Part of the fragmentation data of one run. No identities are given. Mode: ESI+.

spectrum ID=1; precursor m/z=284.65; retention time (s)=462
# mz,int
173.095,1.00
119.083,0.88
105.066,0.88
143.084,0.86
173.091,0.73
183.113,0.71
131.082,0.69
157.099,0.64
183.119,0.64
145.098,0.64
END

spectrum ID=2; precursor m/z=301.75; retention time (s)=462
# mz,int
173.097,1.00
105.068,0.93
299.163,0.91
145.099,0.88
119.084,0.87
143.084,0.85
185.092,0.81
135.079,0.76
157.099,0.76
147.076,0.74
END

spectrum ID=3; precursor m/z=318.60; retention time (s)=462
# mz,int
109.044,1.00
109.041,0.94
157.100,0.65
262.100,0.59
159.114,0.58
119.083,0.53
119.086,0.51
105.066,0.49
197.095,0.49
315.156,0.49
END

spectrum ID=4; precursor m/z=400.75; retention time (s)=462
# mz,int
392.216,1.00
387.173,0.45
393.218,0.43
389.205,0.41
389.172,0.39
385.164,0.38
373.167,0.37
375.174,0.33
389.156,0.32
385.178,0.32
END

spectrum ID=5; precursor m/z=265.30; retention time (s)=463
# mz,int
143.082,1.00
157.100,0.98
105.068,0.98
119.083,0.96
131.084,0.86
171.115,0.78
147.078,0.76
161.095,0.70
159.081,0.69
107.083,0.68
END

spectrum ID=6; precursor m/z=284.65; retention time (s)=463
# mz,int
157.099,1.00
119.083,0.96
143.084,0.86
145.099,0.83
135.079,0.80
173.095,0.78
105.066,0.77
159.116,0.76
107.085,0.72
123.079,0.69
END

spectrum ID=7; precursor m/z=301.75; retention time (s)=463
# mz,int
119.083,1.00
145.101,0.97
143.082,0.97
157.099,0.93
171.113,0.89
105.066,0.88
187.109,0.85
225.126,0.85
107.086,0.82
173.091,0.82
END

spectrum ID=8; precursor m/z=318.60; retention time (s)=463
# mz,int
157.099,1.00
315.159,0.79
105.068,0.76
119.086,0.71
135.079,0.69
131.084,0.68
145.099,0.68
211.112,0.67
313.138,0.67
315.131,0.66
END

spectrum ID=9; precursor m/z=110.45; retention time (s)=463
# mz,int
58.063,1.00
77.036,0.64
62.928,0.46
91.052,0.39
65.038,0.33
79.053,0.28
59.072,0.25
55.053,0.24
51.021,0.24
105.068,0.21
END

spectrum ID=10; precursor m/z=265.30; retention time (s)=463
# mz,int
157.099,1.00
119.083,1.00
105.069,0.92
155.083,0.83
131.084,0.77
145.101,0.73
143.086,0.72
143.082,0.72
169.096,0.68
129.068,0.67
END

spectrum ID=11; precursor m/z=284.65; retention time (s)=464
# mz,int
145.098,1.00
119.086,0.96
105.071,0.94
105.068,0.93
157.102,0.87
171.077,0.83
119.081,0.80
135.080,0.78
171.117,0.75
131.084,0.73
END

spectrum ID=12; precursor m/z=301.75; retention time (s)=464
# mz,int
173.091,1.00
119.084,0.96
299.163,0.95
211.114,0.95
107.083,0.88
187.107,0.87
159.079,0.85
157.100,0.84
143.082,0.82
173.095,0.80
END

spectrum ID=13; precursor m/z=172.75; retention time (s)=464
# mz,int
154.122,1.00
95.083,0.25
67.053,0.21
91.053,0.17
105.068,0.12
55.053,0.10
115.052,0.10
77.037,0.09
79.053,0.08
128.062,0.07
END

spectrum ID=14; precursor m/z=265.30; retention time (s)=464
# mz,int
105.068,1.00
119.083,0.91
143.084,0.91
145.098,0.89
129.068,0.89
157.097,0.88
131.084,0.86
157.100,0.82
141.068,0.70
169.098,0.68
END

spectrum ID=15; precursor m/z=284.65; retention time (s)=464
# mz,int
119.084,1.00
105.069,0.97
145.099,0.87
105.066,0.82
131.085,0.77
131.082,0.76
157.097,0.75
143.086,0.71
95.086,0.70
143.082,0.69
END

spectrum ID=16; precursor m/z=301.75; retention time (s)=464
# mz,int
119.083,1.00
145.099,0.99
195.114,0.99
131.084,0.92
143.084,0.91
173.091,0.91
105.068,0.85
147.080,0.82
171.115,0.79
161.093,0.79
END

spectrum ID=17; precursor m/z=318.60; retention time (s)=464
# mz,int
157.097,1.00
119.084,0.94
131.084,0.90
159.077,0.84
173.093,0.75
135.079,0.74
211.112,0.72
169.101,0.71
315.166,0.70
211.108,0.69
END

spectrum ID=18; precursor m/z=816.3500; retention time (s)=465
# mz,int
641.267,1.00
659.215,0.89
673.289,0.89
663.251,0.86
641.288,0.85
681.282,0.83
651.285,0.75
645.298,0.75
675.268,0.74
671.265,0.74
END

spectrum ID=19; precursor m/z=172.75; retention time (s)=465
# mz,int
154.122,1.00
95.084,0.27
67.052,0.18
91.053,0.16
105.068,0.11
77.037,0.09
115.052,0.09
128.059,0.07
55.053,0.07
119.084,0.06
END

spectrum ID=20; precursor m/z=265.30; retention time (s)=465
# mz,int
157.099,1.00
105.068,0.96
145.098,0.87
119.084,0.84
143.082,0.83
119.081,0.82
129.066,0.79
131.084,0.77
171.112,0.74
173.093,0.69
END

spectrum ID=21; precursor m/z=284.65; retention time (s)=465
# mz,int
119.083,1.00
145.100,0.92
133.097,0.91
171.114,0.82
105.068,0.81
105.072,0.77
173.095,0.76
157.099,0.74
173.091,0.73
157.102,0.72
END

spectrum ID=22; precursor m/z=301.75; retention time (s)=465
# mz,int
119.083,1.00
135.079,0.93
187.111,0.90
133.097,0.89
145.100,0.86
157.099,0.85
107.083,0.85
185.096,0.81
143.082,0.80
299.166,0.80
END

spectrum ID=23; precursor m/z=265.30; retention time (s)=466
# mz,int
157.099,1.00
143.082,0.94
145.100,0.88
105.066,0.86
119.083,0.83
131.084,0.79
105.069,0.78
155.082,0.74
169.098,0.68
173.093,0.67
END

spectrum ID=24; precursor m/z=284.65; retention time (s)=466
# mz,int
105.068,1.00
157.099,0.98
119.083,0.88
173.093,0.81
145.098,0.79
131.084,0.76
133.099,0.73
145.101,0.73
173.097,0.72
121.064,0.71
END

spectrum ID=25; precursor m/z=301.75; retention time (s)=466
# mz,int
119.083,1.00
157.099,0.89
105.066,0.88
173.095,0.86
135.079,0.81
159.081,0.81
145.098,0.79
299.166,0.79
161.092,0.76
131.085,0.73
END

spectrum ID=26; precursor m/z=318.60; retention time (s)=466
# mz,int
143.082,1.00
313.178,0.95
105.071,0.92
119.083,0.88
169.100,0.81
157.100,0.77
109.062,0.76
227.142,0.75
119.086,0.74
123.076,0.74
END

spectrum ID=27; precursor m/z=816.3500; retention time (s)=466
# mz,int
641.282,1.00
665.270,0.77
665.292,0.77
659.302,0.75
655.275,0.74
683.277,0.72
671.273,0.71
649.273,0.69
647.275,0.69
659.219,0.68
END

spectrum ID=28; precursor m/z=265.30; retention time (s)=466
# mz,int
119.081,1.00
105.069,0.99
145.101,0.97
119.084,0.92
143.082,0.84
157.099,0.81
131.082,0.78
141.068,0.74
155.083,0.70
169.098,0.66
END

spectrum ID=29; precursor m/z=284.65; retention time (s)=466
# mz,int
105.068,1.00
173.093,0.93
157.099,0.83
119.084,0.82
131.082,0.72
109.062,0.72
169.099,0.70
143.081,0.68
107.085,0.68
145.098,0.66
END

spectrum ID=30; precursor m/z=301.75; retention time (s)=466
# mz,int
157.097,1.00
119.081,0.92
105.069,0.89
297.149,0.85
199.111,0.84
195.116,0.83
105.066,0.79
243.133,0.79
171.117,0.78
145.099,0.76
END

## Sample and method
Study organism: Water
Material: river water passive sampler extract
Method: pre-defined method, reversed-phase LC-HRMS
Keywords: Network
